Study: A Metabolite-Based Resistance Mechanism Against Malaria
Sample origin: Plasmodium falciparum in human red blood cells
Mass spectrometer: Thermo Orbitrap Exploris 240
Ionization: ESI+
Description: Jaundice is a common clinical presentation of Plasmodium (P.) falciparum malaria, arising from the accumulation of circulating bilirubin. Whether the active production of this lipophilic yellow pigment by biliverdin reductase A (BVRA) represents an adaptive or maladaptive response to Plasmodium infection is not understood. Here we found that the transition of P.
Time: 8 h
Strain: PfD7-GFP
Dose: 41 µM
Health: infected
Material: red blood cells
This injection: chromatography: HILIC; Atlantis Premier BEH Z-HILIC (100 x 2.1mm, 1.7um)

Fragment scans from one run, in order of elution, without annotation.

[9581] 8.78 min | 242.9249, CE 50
106.9511 100
76.5460 89

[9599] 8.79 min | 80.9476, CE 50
80.9477 100
74.7991 49

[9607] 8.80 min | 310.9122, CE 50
79.3116 100
215.6580 100
277.6396 98
70.1682 96
52.4590 94
183.8342 93
60.5006 90

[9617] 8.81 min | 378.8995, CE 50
214.7873 100
89.7182 97
188.3214 94
128.2542 94
221.6739 94
221.6419 93
59.8214 91
169.3393 89

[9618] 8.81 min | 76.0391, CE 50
76.0391 100
74.2480 92
46.6666 87

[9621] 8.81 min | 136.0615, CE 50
136.0616 100
49.6166 7

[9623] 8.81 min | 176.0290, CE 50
176.0300 100
170.3910 33
82.5490 32
72.2886 30
140.5768 30
44.3377 29
93.4756 29
128.8952 29
166.9830 28
71.6547 28
58.4310 27
53.6605 27

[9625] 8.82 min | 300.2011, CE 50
130.5320 100
244.0405 94
70.0237 94
105.5894 91
210.3358 91
298.3187 91
177.5672 82

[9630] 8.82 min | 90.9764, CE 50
47.5129 100
78.0577 100
45.8271 98
87.0445 97

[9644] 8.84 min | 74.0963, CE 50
74.0963 100
46.0650 11

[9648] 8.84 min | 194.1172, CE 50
135.0439 100
194.1166 47
58.0651 27
107.0494 23

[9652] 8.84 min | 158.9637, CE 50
90.9768 100
63.9157 54
87.0840 46
72.0811 43

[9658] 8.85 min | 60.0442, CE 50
60.0443 100
43.0178 37
42.0338 2

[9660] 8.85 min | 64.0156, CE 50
47.8350 100
48.1787 93

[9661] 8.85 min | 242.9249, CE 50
62.3078 100
151.4018 96
60.8250 89
86.8111 80

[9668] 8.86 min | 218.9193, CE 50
82.9446 100
92.1346 51
94.7433 50
76.6218 47
65.5070 46
91.4524 46
94.3221 41
68.0354 40
65.5838 40
94.6660 37

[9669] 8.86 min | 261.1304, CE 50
261.1321 100
86.0966 95
84.0446 36
132.1022 28
178.0286 28

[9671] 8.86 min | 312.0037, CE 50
176.0296 100
94.3130 37
159.9847 29

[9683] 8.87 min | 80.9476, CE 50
80.9479 100
53.7205 69

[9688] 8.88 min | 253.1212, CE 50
253.1218 100
163.9885 72
181.9227 71
234.9423 68
102.8918 65
143.8929 63

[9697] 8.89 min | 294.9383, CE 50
146.7791 100
90.9768 95
73.3544 87
64.0648 82
186.7688 78
75.3388 75

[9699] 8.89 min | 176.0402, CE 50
134.0189 100
79.1804 26
57.7144 24

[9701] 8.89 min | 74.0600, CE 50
46.0650 100
74.0600 8

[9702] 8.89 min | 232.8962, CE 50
96.9218 100
162.7960 64
197.9982 59
155.0179 54

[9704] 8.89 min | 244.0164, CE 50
164.8411 100
59.5208 78
116.6045 77
86.2905 76
85.2888 72

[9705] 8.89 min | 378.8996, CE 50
120.5211 100
145.7417 97
58.6062 94
68.8434 93
56.5662 88
70.0401 87
53.4956 87

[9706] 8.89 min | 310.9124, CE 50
200.7189 100
190.0970 87
140.2831 86
55.1030 84
233.9502 83

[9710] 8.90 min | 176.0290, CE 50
134.0189 100
176.0292 57
86.9931 29
62.1468 18
48.5875 16

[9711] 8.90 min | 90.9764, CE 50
64.2844 100
64.7545 92
63.9792 85
70.8054 84

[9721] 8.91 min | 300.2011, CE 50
58.0313 100
125.1659 95
201.8823 92
203.8383 90
176.1525 89
243.2461 87
281.8184 87
168.9250 86
216.0176 86
258.0090 84
81.9641 79
262.1235 79
182.8667 78
183.9542 78
217.8848 76
165.8500 75
115.0170 74
235.7526 73

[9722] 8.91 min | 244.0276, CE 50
176.0417 100
134.0194 66
65.3261 58
60.5259 56
70.5467 51
91.3453 50
76.2768 49

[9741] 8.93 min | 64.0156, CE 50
41.4104 100
52.3590 100
61.3123 98
56.1105 98
44.3872 97
41.0229 94
56.4022 93
59.8834 91
58.5183 90
59.3656 90
45.2473 90
42.8008 89
42.7364 89
57.7665 89
58.8265 88
45.9708 88
54.4440 87
49.6578 86

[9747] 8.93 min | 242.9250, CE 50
224.5320 100
80.6800 86
58.8946 81

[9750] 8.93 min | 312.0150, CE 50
176.0419 100
134.0190 62
235.7754 28
195.0490 26

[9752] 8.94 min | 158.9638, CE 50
90.9768 100
72.0806 100
90.1169 66
54.9633 56
43.9575 55

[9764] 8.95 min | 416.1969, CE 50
136.0482 100
53.9939 78
125.0368 69
191.1228 61
131.0956 58

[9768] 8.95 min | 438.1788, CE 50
176.0408 100
134.0191 64
159.6163 23
114.9300 22

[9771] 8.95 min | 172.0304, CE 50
40.9613 100
126.1010 43
131.6567 36
63.5571 35
91.6798 34
108.6187 33
40.7408 29
42.5619 29
40.7017 28

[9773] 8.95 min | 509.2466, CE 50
247.1092 100
166.8012 44
56.1058 37
84.4192 36
76.0494 33
78.5592 32

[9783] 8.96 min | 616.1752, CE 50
616.1733 100
498.1490 82
557.1625 62
497.1382 57
66.9483 12
552.6816 11
417.3795 10
87.9733 10

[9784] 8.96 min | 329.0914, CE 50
176.0403 100
134.0188 40
111.9025 10
158.0297 9
247.8858 8

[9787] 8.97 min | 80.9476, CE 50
50.9337 100
43.4095 94

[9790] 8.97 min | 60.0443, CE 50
60.0443 100
43.0178 33
42.0337 2

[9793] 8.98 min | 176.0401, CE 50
134.0189 100
176.0410 32
158.0305 26
86.9929 24
62.9817 16
114.0902 9
66.0040 8

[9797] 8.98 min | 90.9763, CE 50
45.0528 100
82.8648 50
43.1860 46
42.6470 46
65.9938 45
51.3515 44

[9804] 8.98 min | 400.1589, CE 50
247.1091 100
144.9926 38
367.8517 25
125.2577 24
279.3796 22
111.7897 20
76.6766 19
296.4424 19
86.3355 19

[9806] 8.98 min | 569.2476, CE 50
134.0191 100
67.6939 83
273.9291 74
179.4360 74
83.3752 74
76.8655 73

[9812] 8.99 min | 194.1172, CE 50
135.0439 100
194.1174 46
58.0652 28
107.0495 26
58.0819 9

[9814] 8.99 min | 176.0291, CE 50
134.0188 100
86.9931 31
158.0304 18
62.9817 15
143.0075 8
75.9579 7

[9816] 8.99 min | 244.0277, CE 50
134.0188 100
176.0403 88
145.1880 32
145.0663 32

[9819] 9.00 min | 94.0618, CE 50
47.0531 100
94.0649 16
54.9066 11
44.3452 9

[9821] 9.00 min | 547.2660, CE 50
233.2766 100
63.5702 96
198.8414 93
172.3004 85

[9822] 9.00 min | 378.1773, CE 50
247.1093 100
228.4246 43
64.3965 43
252.6563 41
73.7693 40
79.2032 39
106.5127 37
95.5411 36
81.9212 36
92.1585 36
246.6385 35

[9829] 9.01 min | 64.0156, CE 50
53.7518 100
53.1605 96
55.1188 93
51.5105 91
40.3856 91
50.4755 89
55.1225 87
55.8210 86
43.4116 85
51.0737 85
41.9843 85
49.9018 84
42.8069 83
42.6053 82
56.5428 82
55.1085 81
47.9781 71

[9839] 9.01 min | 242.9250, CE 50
65.2951 100
103.3042 97
51.1149 97
202.7119 96
148.1585 88
79.0904 79

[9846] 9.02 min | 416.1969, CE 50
136.0479 100
154.0582 72
81.0141 47
108.8648 46

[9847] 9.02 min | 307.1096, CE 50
176.0406 100
134.0187 49
86.9930 10
210.8517 7
210.8245 7
216.9840 5

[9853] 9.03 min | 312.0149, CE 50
176.0407 100
134.0186 59
299.8045 28

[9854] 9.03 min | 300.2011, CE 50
222.0692 100
262.8196 100
153.9307 90

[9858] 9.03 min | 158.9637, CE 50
53.2268 100
73.5463 92
46.2093 91
75.6773 91
136.1165 86
